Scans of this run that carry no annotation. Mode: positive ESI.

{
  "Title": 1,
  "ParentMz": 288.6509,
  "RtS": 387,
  "peak_list": [[86.103,0.04],[104.111,0.09],[125.004,0.25],[131.005,0.09],[136.930,0.05],[149.014,0.11],[154.941,0.08],[172.953,0.10],[180.960,0.06],[181.027,0.16],[184.074,1.00],[185.077,0.08],[190.964,0.18],[198.967,0.05],[210.967,0.07],[216.977,0.17],[228.978,0.17],[237.996,0.05],[240.100,0.12],[241.104,0.06],[244.021,0.04],[246.993,0.06],[252.957,0.09],[256.004,0.13],[274.013,0.05]]
}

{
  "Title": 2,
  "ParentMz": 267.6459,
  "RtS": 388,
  "peak_list": [[86.101,0.15],[98.990,0.12],[104.111,0.31],[112.996,0.04],[125.003,0.46],[136.933,0.14],[149.013,0.08],[154.944,0.07],[162.949,0.12],[167.024,0.07],[172.952,0.11],[180.957,0.06],[181.027,0.18],[184.074,1.00],[185.077,0.09],[190.963,0.24],[198.965,0.12],[208.971,0.05],[216.979,0.40],[217.983,0.06],[240.100,0.22]]
}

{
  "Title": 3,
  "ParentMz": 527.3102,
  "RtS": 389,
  "peak_list": [[86.101,0.05],[104.111,0.85],[164.010,0.07],[184.075,1.00],[240.099,0.34],[241.105,0.06],[284.017,0.05],[313.271,0.28],[314.279,0.08],[337.275,0.16],[363.290,0.07],[364.286,0.05],[385.265,0.18],[386.276,0.05],[387.285,0.16],[439.225,0.05],[469.265,0.17],[471.252,0.11],[473.190,0.07],[478.332,0.06],[481.222,0.05],[483.247,0.09],[496.231,0.07],[496.344,0.09],[499.218,0.06],[502.325,0.09],[518.317,0.08],[527.308,0.08]]
}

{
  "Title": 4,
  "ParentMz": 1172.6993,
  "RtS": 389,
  "peak_list": [[184.072,0.08],[496.338,0.16],[497.340,0.05],[518.318,1.00],[519.324,0.28],[520.334,0.08]]
}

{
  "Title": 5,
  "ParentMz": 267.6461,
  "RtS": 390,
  "peak_list": [[86.101,0.12],[98.989,0.10],[104.111,0.25],[118.923,0.05],[125.004,0.33],[131.004,0.05],[136.935,0.14],[149.018,0.05],[154.943,0.05],[167.024,0.04],[172.954,0.15],[180.960,0.13],[181.028,0.19],[184.075,1.00],[185.076,0.09],[190.964,0.37],[192.962,0.05],[198.968,0.15],[213.982,0.05],[216.979,0.44],[228.973,0.08],[240.102,0.25]]
}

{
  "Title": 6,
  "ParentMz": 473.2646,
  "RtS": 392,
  "peak_list": [[195.003,0.06],[313.271,0.23],[415.219,0.14],[433.229,1.00],[434.232,0.06],[449.192,0.09],[467.204,0.06]]
}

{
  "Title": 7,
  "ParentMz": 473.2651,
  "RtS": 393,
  "peak_list": [[120.969,0.04],[195.003,0.05],[313.272,0.22],[415.219,0.13],[433.229,1.00],[449.194,0.04],[467.207,0.04]]
}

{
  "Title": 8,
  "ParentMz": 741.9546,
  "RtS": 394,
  "peak_list": [[104.110,0.24],[184.076,0.17],[478.328,0.06],[496.338,1.00],[497.344,0.28],[518.320,0.16],[519.326,0.04]]
}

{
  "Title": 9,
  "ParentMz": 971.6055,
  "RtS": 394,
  "peak_list": [[104.110,0.13],[184.074,0.07],[459.245,0.08],[496.339,0.78],[497.341,0.10],[518.318,1.00],[519.324,0.28],[520.332,0.04]]
}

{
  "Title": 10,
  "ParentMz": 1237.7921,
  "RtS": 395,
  "peak_list": [[496.336,1.00],[497.339,0.34],[518.324,0.08],[991.665,0.41],[992.667,0.32],[993.680,0.07],[994.666,0.04],[1013.643,0.07]]
}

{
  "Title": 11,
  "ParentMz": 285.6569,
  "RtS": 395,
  "peak_list": [[86.105,0.06],[104.110,0.24],[112.996,0.04],[125.002,0.08],[131.002,0.05],[135.930,0.05],[136.930,0.04],[149.013,0.06],[154.943,0.05],[162.947,0.05],[163.017,0.07],[167.026,0.06],[172.956,0.09],[180.957,0.09],[184.074,1.00],[185.081,0.07],[190.963,0.14],[198.968,0.12],[208.002,0.06],[210.967,0.11],[216.980,0.23],[228.977,0.20],[244.028,0.04],[258.038,0.05]]
}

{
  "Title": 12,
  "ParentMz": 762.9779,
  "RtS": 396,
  "peak_list": [[104.111,0.71],[105.114,0.05],[459.242,0.08],[478.326,0.04],[496.336,0.16],[497.341,0.04],[515.308,0.27],[515.811,0.17],[516.316,0.04],[518.317,0.82],[519.320,0.17],[762.977,1.00]]
}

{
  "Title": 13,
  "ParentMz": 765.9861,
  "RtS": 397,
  "peak_list": [[104.111,0.52],[184.073,0.07],[459.246,0.12],[496.338,0.32],[497.340,0.08],[515.314,0.10],[515.820,0.07],[518.319,1.00],[519.323,0.26],[520.325,0.05],[762.977,0.13],[763.482,0.14],[763.986,0.08]]
}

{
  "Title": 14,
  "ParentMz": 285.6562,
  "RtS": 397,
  "peak_list": [[86.097,0.06],[104.112,0.36],[112.995,0.17],[125.005,0.12],[131.003,0.08],[136.933,0.07],[149.013,0.16],[162.951,0.09],[163.018,0.10],[167.024,0.08],[172.956,0.10],[180.958,0.06],[181.026,0.09],[184.074,1.00],[185.080,0.06],[190.964,0.28],[192.956,0.13],[198.967,0.08],[210.965,0.14],[216.978,0.47],[226.014,0.06],[228.978,0.26],[240.101,0.08],[241.005,0.09],[244.022,0.11],[246.989,0.11],[254.993,0.06],[258.042,0.19]]
}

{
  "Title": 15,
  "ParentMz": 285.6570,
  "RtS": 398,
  "peak_list": [[86.103,0.10],[104.110,0.52],[112.019,0.05],[112.997,0.12],[125.003,0.09],[131.005,0.09],[136.933,0.10],[147.118,0.05],[149.016,0.29],[154.943,0.07],[163.014,0.04],[167.025,0.11],[172.955,0.11],[180.958,0.10],[184.074,1.00],[185.079,0.08],[190.962,0.34],[192.964,0.06],[198.972,0.20],[208.973,0.08],[210.973,0.07],[214.947,0.06],[216.979,0.37],[228.978,0.26],[244.028,0.10],[246.989,0.09],[258.045,0.10],[273.001,0.08]]
}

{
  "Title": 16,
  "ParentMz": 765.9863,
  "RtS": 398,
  "peak_list": [[104.111,0.51],[184.075,0.17],[459.243,0.11],[478.327,0.04],[496.336,0.37],[497.344,0.11],[518.318,1.00],[519.322,0.20],[520.322,0.04],[522.349,0.10],[523.353,0.04],[544.334,0.05],[763.469,0.04]]
}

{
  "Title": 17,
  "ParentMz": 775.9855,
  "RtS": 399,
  "peak_list": [[104.111,0.82],[184.073,0.26],[459.239,0.18],[478.323,0.08],[485.258,0.06],[496.276,0.05],[496.338,0.77],[497.339,0.19],[518.318,1.00],[519.325,0.24],[520.331,0.06],[522.347,0.16],[523.348,0.05],[528.318,0.04],[542.330,0.06],[544.331,0.33],[545.342,0.05],[775.983,0.06]]
}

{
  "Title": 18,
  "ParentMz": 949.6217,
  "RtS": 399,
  "peak_list": [[104.112,0.13],[184.073,0.11],[496.337,1.00],[497.342,0.25],[518.321,0.15],[544.338,0.07]]
}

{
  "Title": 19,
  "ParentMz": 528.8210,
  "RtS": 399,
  "peak_list": [[86.100,0.07],[104.111,1.00],[146.986,0.06],[176.992,0.12],[184.075,0.51],[195.002,0.36],[240.098,0.30],[241.102,0.05],[313.273,0.13],[334.956,0.05],[337.270,0.37],[338.272,0.06],[339.288,0.38],[340.295,0.06],[341.307,0.08],[387.291,0.08],[439.223,0.05],[459.244,0.21],[467.210,0.06],[467.248,0.09],[475.205,0.13],[476.211,0.07],[478.327,0.14],[485.267,0.10],[496.336,0.17],[504.338,0.06],[518.319,0.15],[528.817,0.09]]
}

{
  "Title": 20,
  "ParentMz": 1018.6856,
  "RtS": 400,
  "peak_list": [[104.112,0.24],[184.074,0.45],[459.244,0.06],[496.335,1.00],[497.339,0.29],[502.287,0.16],[518.319,0.52],[519.322,0.17],[520.328,0.11],[521.337,0.04],[522.353,0.37],[523.355,0.08],[544.327,0.05],[1018.696,0.09]]
}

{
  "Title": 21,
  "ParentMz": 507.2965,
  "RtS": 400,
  "peak_list": [[104.111,0.56],[155.009,0.07],[184.074,0.91],[195.002,0.07],[240.103,0.08],[246.993,0.07],[258.109,0.04],[313.274,0.09],[337.272,0.75],[338.278,0.08],[339.289,0.09],[457.201,0.14],[458.206,0.04],[459.238,0.07],[460.254,0.04],[461.257,0.06],[475.211,1.00],[476.216,0.23],[476.763,0.04],[477.213,0.05],[478.326,0.20],[493.222,0.15],[496.337,0.54],[497.338,0.13]]
}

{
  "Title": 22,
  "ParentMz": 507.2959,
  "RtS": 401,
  "peak_list": [[104.111,0.52],[155.011,0.05],[173.022,0.06],[184.073,0.81],[185.078,0.06],[195.004,0.05],[246.984,0.04],[313.274,0.10],[337.271,0.53],[338.272,0.12],[339.288,0.12],[340.293,0.04],[457.199,0.14],[461.252,0.09],[475.209,1.00],[476.215,0.22],[476.763,0.06],[477.213,0.05],[478.325,0.10],[479.327,0.06],[493.224,0.10],[496.335,0.58],[497.338,0.19],[504.294,0.04]]
}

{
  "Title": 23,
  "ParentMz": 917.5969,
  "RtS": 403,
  "peak_list": [[104.111,0.14],[155.010,0.05],[184.076,0.07],[198.056,0.04],[216.061,0.06],[308.291,0.06],[339.286,0.55],[340.288,0.16],[419.254,0.06],[438.294,0.56],[439.297,0.17],[440.310,0.06],[462.296,0.26],[463.299,0.05],[480.303,1.00],[481.311,0.29],[482.357,0.13],[485.260,0.09],[522.355,0.04],[544.336,0.53],[545.340,0.26],[546.340,0.05]]
}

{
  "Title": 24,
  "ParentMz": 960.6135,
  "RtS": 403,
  "peak_list": [[104.112,0.06],[184.074,0.10],[339.286,0.06],[480.305,0.15],[481.310,0.05],[522.352,1.00],[523.356,0.26],[524.358,0.04]]
}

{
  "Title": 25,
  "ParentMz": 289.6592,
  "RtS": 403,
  "peak_list": [[86.100,0.15],[95.088,0.09],[104.109,0.28],[112.994,0.12],[116.988,0.08],[125.003,0.12],[131.006,0.08],[149.013,0.20],[154.942,0.13],[163.015,0.07],[167.023,0.19],[172.953,0.10],[184.074,1.00],[188.922,0.13],[190.961,0.31],[192.955,0.09],[196.930,0.07],[198.966,0.12],[214.939,0.21],[216.981,0.22],[228.975,0.14],[240.095,0.16],[244.953,0.09],[246.988,0.11],[256.007,0.25],[259.999,0.08],[272.990,0.09],[274.011,0.09]]
}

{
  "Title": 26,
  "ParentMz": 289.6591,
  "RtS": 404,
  "peak_list": [[86.101,0.28],[95.093,0.10],[102.097,0.11],[104.113,0.27],[112.998,0.11],[125.007,0.31],[131.004,0.30],[149.014,0.29],[154.945,0.07],[181.024,0.12],[184.075,1.00],[188.925,0.08],[190.964,0.29],[192.959,0.11],[198.969,0.08],[214.942,0.41],[216.977,0.20],[228.978,0.23],[232.955,0.09],[234.993,0.08],[237.990,0.09],[240.105,0.09],[246.985,0.08],[256.003,0.35],[258.006,0.11],[270.974,0.10],[272.997,0.11],[274.025,0.12]]
}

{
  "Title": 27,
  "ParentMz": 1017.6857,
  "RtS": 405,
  "peak_list": [[104.112,0.18],[184.073,0.16],[496.338,0.78],[497.341,0.25],[502.326,0.06],[518.320,0.09],[522.353,1.00],[523.356,0.23],[524.357,0.05],[544.335,0.12],[545.337,0.04],[1017.688,0.30]]
}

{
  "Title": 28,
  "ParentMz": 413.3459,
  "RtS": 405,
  "peak_list": [[84.085,0.12],[95.091,0.08],[112.090,0.18],[113.073,0.05],[114.105,0.10],[115.089,0.05],[116.074,0.32],[129.106,0.08],[130.095,0.16],[141.069,0.07],[158.093,0.88],[159.084,0.07],[175.119,1.00],[176.124,0.06],[256.262,0.07],[296.061,0.04],[299.147,0.05],[310.317,0.04],[335.185,0.04],[351.353,0.04],[354.301,0.31],[355.310,0.06],[396.324,0.14],[413.346,0.50]]
}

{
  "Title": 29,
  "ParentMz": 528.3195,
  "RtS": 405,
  "peak_list": [[104.111,1.00],[105.114,0.13],[184.075,0.38],[185.080,0.08],[186.077,0.09],[195.002,0.05],[240.100,0.08],[293.055,0.05],[313.270,0.09],[337.270,0.07],[339.286,0.08],[340.286,0.10],[341.299,0.05],[389.299,0.05],[459.241,0.06],[478.325,0.10],[485.257,0.07],[504.343,0.11],[522.361,0.06],[525.361,0.07],[528.318,0.09]]
}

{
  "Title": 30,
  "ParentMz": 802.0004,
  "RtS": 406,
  "peak_list": [[104.111,1.00],[105.118,0.05],[140.073,0.06],[184.077,0.17],[185.081,0.07],[432.198,0.05],[459.259,0.05],[480.788,0.05],[485.252,0.06],[496.335,0.07],[497.340,0.11],[501.032,0.05],[502.319,0.42],[503.323,0.24],[504.341,0.07],[507.273,0.08],[518.324,0.06],[522.353,0.45],[523.359,0.11],[541.326,0.23],[541.835,0.06],[542.316,0.07],[544.246,0.06],[544.333,0.99],[545.339,0.23],[546.346,0.12],[566.308,0.07],[784.403,0.05]]
}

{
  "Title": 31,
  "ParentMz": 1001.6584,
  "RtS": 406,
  "peak_list": [[104.112,0.15],[184.073,0.06],[480.342,0.18],[496.338,0.08],[518.318,0.09],[522.352,1.00],[523.357,0.32],[524.366,0.06],[544.333,0.05]]
}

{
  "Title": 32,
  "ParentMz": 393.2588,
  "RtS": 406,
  "peak_list": [[91.056,0.06],[95.093,0.06],[104.104,0.06],[108.093,0.07],[120.088,0.06],[145.106,0.07],[185.126,0.06],[187.032,0.07],[193.085,0.06],[206.001,0.05],[207.119,0.07],[211.031,0.06],[233.031,0.05],[251.120,0.14],[265.015,0.05],[290.900,0.07],[300.820,0.06],[335.187,0.06],[352.908,0.07],[393.256,1.00]]
}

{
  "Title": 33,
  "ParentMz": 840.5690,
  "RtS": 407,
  "peak_list": [[104.111,0.23],[485.264,0.34],[486.265,0.07],[544.335,1.00],[545.338,0.29],[546.342,0.05]]
}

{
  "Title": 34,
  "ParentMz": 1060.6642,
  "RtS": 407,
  "peak_list": [[104.111,0.16],[485.263,0.04],[522.353,0.06],[539.311,0.07],[540.317,0.06],[541.325,0.05],[542.318,0.05],[544.334,1.00],[545.338,0.31],[546.346,0.06]]
}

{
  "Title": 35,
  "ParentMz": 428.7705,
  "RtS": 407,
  "peak_list": [[104.112,0.30],[109.104,0.12],[134.997,0.11],[135.112,0.13],[177.008,0.20],[181.025,0.15],[184.075,1.00],[191.022,0.14],[195.957,0.11],[224.107,0.15],[240.097,0.54],[241.107,0.14],[244.033,0.23],[246.992,0.12],[273.000,0.10],[278.144,0.14],[280.148,0.11],[290.162,0.10],[314.063,0.26],[317.177,0.17],[335.191,0.39],[337.211,0.16],[338.209,0.14],[339.220,0.66],[353.198,0.16],[354.197,0.17],[357.237,0.15],[426.358,0.12]]
}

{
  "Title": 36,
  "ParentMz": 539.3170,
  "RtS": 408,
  "peak_list": [[86.102,0.03],[104.110,0.15],[123.059,0.01],[125.003,0.03],[146.982,0.02],[148.003,0.03],[184.075,0.15],[185.080,0.02],[190.962,0.02],[216.978,0.03],[240.097,0.01],[264.058,0.02],[316.956,0.02],[319.186,0.01],[337.194,0.04],[337.278,0.02],[355.214,0.02],[457.208,0.01],[475.220,0.01],[478.340,0.02],[483.244,0.02],[485.256,0.02],[502.274,0.01],[504.352,0.03],[505.281,0.02],[505.338,0.01],[522.352,0.02],[539.316,1.00]]
}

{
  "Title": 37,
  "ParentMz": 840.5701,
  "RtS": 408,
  "peak_list": [[104.111,0.21],[485.263,0.25],[486.266,0.07],[544.334,1.00],[545.342,0.24],[546.344,0.06]]
}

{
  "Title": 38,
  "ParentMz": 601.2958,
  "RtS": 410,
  "peak_list": [[104.110,0.08],[121.108,0.04],[123.118,0.06],[161.134,0.05],[181.023,0.05],[184.078,0.07],[199.021,0.18],[205.124,0.06],[207.100,0.05],[217.038,0.06],[262.055,0.08],[305.900,0.04],[338.205,0.05],[339.283,0.11],[341.298,0.05],[425.265,1.00],[426.266,0.35],[427.269,0.06],[473.263,0.04],[601.292,0.12]]
}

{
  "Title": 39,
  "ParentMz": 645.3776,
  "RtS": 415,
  "peak_list": [[106.070,0.04],[122.063,0.10],[134.064,0.04],[140.074,0.12],[152.073,0.19],[170.083,0.05],[188.093,0.48],[189.097,0.04],[206.103,0.11],[220.037,0.11],[276.063,0.04],[294.072,0.10],[341.303,1.00],[342.308,0.21],[542.322,0.10],[560.334,0.20],[561.337,0.08]]
}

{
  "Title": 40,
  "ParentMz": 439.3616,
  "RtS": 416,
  "peak_list": [[95.092,0.05],[97.083,0.07],[109.106,0.05],[112.091,0.14],[114.106,0.10],[115.092,0.24],[116.075,0.32],[121.106,0.04],[130.100,0.13],[135.121,0.11],[157.110,0.05],[158.094,1.00],[159.102,0.09],[175.121,0.75],[176.125,0.06],[184.070,0.09],[190.967,0.05],[265.250,0.06],[266.286,0.15],[267.281,0.04],[284.294,0.06],[334.308,0.04],[336.332,0.05],[380.313,0.32],[381.315,0.06],[422.332,0.24],[423.338,0.04],[439.359,0.99]]
}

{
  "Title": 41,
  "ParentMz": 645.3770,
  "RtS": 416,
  "peak_list": [[122.063,0.09],[134.064,0.06],[140.073,0.10],[152.072,0.15],[170.083,0.06],[188.093,0.41],[189.099,0.04],[206.103,0.08],[220.040,0.09],[294.074,0.07],[341.304,1.00],[342.309,0.22],[343.310,0.04],[542.323,0.11],[560.335,0.20],[561.336,0.05]]
}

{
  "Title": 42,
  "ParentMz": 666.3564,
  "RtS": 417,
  "peak_list": [[177.169,0.04],[188.097,0.04],[196.178,0.04],[210.074,0.04],[228.088,0.12],[290.036,0.14],[308.050,0.07],[326.064,0.10],[341.307,0.14],[344.254,1.00],[345.259,0.18],[346.260,0.06],[367.214,0.06],[443.254,0.10],[461.256,0.29],[462.264,0.15],[477.219,0.06],[504.315,0.08],[547.315,0.06],[622.023,0.05],[630.328,0.09],[631.333,0.04],[664.328,0.04],[666.355,0.14]]
}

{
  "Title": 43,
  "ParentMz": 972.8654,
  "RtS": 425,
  "peak_list": [[104.109,0.11],[175.117,0.05],[184.071,0.10],[246.154,0.11],[317.191,0.11],[341.304,0.17],[431.209,0.05],[431.233,0.06],[488.255,0.35],[489.251,0.07],[496.333,0.06],[524.285,0.05],[524.368,1.00],[525.365,0.20],[526.311,0.30],[526.379,0.07],[527.314,0.11],[546.354,0.15],[547.353,0.05],[559.300,0.05]]
}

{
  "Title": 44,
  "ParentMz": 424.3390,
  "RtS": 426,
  "peak_list": [[81.078,0.07],[83.090,0.08],[85.034,1.00],[91.060,0.06],[97.104,0.07],[104.112,0.06],[107.088,0.06],[109.105,0.16],[111.088,0.06],[111.118,0.04],[121.103,0.08],[123.126,0.04],[129.080,0.05],[133.103,0.04],[137.092,0.04],[144.105,0.39],[147.121,0.07],[165.129,0.06],[175.153,0.05],[184.078,0.10],[185.080,0.04],[189.162,0.05],[239.135,0.05],[255.152,0.05],[263.234,0.07],[337.207,0.06],[359.247,0.08],[424.339,0.86]]
}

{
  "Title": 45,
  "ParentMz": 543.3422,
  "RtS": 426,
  "peak_list": [[86.103,0.05],[104.111,0.10],[146.984,0.53],[184.074,0.25],[240.099,0.08],[341.303,0.46],[342.309,0.04],[477.225,0.06],[487.277,1.00],[488.282,0.07],[495.237,0.05],[541.336,0.05]]
}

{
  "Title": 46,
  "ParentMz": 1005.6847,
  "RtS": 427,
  "peak_list": [[184.074,0.54],[341.303,0.23],[464.311,0.10],[482.320,0.73],[483.326,0.19],[504.302,0.04],[524.369,1.00],[525.371,0.25],[526.289,0.07],[526.373,0.05]]
}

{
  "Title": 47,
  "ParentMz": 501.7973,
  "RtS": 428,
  "peak_list": [[195.003,0.04],[341.304,0.13],[443.251,0.13],[461.262,1.00],[462.265,0.10],[477.228,0.05]]
}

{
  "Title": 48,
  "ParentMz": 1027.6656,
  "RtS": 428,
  "peak_list": [[104.110,0.06],[184.074,0.18],[341.302,0.14],[464.316,0.04],[482.328,0.23],[483.329,0.04],[487.274,0.06],[504.304,0.52],[505.306,0.13],[524.365,0.18],[525.378,0.05],[526.279,0.05],[544.359,0.05],[546.352,1.00],[547.351,0.20],[548.292,0.28],[548.358,0.05],[549.300,0.07],[570.274,0.04]]
}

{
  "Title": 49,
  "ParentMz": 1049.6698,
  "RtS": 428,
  "peak_list": [[106.055,0.09],[184.075,1.00],[185.077,0.06],[260.053,0.09],[341.301,0.60],[342.309,0.12],[421.273,0.27],[425.330,0.06],[464.317,0.09],[482.319,0.57],[483.328,0.24],[487.278,0.08],[504.304,0.20],[506.362,0.08],[508.296,0.26],[509.311,0.07],[524.369,0.97],[525.305,0.08],[525.372,0.24],[526.312,0.73],[526.373,0.21],[527.313,0.13],[546.344,0.30],[547.368,0.10],[570.273,0.20],[614.398,0.06],[1046.592,0.10],[1047.705,0.06]]
}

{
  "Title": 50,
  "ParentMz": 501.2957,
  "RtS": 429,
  "peak_list": [[341.303,0.15],[443.249,0.09],[461.261,1.00],[462.265,0.05],[477.225,0.06],[495.239,0.05]]
}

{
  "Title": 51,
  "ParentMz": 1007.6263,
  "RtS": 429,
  "peak_list": [[184.074,0.16],[341.303,0.29],[342.304,0.07],[421.267,0.04],[464.312,0.16],[465.314,0.05],[482.322,1.00],[483.325,0.24],[504.305,0.05],[524.368,0.37],[525.373,0.12],[526.303,0.08]]
}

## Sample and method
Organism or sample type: Mus musculus
MS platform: maXis 4G
Treatment: PLT bile acid gavage
Material: jejunum
Extract: methanol-water (7:3)
Data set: Bile acids gavage experiment
